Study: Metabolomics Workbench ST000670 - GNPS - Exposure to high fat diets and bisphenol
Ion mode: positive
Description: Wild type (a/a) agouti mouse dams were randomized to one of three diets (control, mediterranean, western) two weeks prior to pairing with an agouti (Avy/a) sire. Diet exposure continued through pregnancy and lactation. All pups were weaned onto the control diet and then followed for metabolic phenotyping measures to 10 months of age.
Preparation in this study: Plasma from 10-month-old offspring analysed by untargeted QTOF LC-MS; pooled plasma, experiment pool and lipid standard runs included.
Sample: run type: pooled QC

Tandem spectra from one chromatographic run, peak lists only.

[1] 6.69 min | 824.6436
masses = [184.0731, 185.0756, 186.0771, 766.5706, 810.5956]
heights = [100, 9, 4, 39, 100]

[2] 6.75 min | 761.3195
masses = [125.0002, 184.0730, 184.9599, 185.0752, 759.1495]
heights = [8, 100, 7, 27, 17]

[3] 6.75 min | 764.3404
masses = [124.9999, 184.0731, 185.0759, 186.0770, 187.0801, 579.5328, 761.5851]
heights = [4, 100, 36, 21, 5, 11, 32]

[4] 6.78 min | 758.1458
masses = [184.0733, 185.0759, 746.5898]
heights = [100, 5, 24]

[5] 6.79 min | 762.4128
masses = [184.0732, 185.0760, 186.0779, 758.5712, 760.1465]
heights = [100, 39, 18, 7, 8]

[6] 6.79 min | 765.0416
masses = [184.0731, 185.0759, 186.0768, 762.5878]
heights = [100, 37, 19, 86]

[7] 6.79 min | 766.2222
masses = [184.0725, 185.0757, 186.0765, 579.5288, 580.5350, 581.5349, 625.5146, 707.4935, 762.5876, 764.5934]
heights = [100, 10, 10, 4, 6, 5, 22, 7, 47, 81]

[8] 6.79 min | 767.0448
masses = [184.0720, 625.5184, 626.5200, 762.5860, 764.5927]
heights = [100, 21, 11, 9, 24]

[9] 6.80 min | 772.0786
masses = [184.0729, 185.0758, 760.5819, 761.5838, 766.5694, 767.5723]
heights = [100, 8, 26, 24, 14, 11]

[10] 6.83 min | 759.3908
masses = [184.0735, 185.0763]
heights = [100, 14]

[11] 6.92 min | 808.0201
masses = [125.0001, 184.0732, 185.0755, 603.5338, 625.5143, 749.5062, 786.5981, 787.6003, 788.6039]
heights = [4, 100, 4, 7, 19, 25, 98, 74, 24]

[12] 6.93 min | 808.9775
masses = [184.0735, 603.5322, 625.5143, 626.5186, 749.5074, 750.5089, 786.5983, 787.6028, 788.6021]
heights = [100, 5, 20, 5, 22, 7, 10, 11, 7]
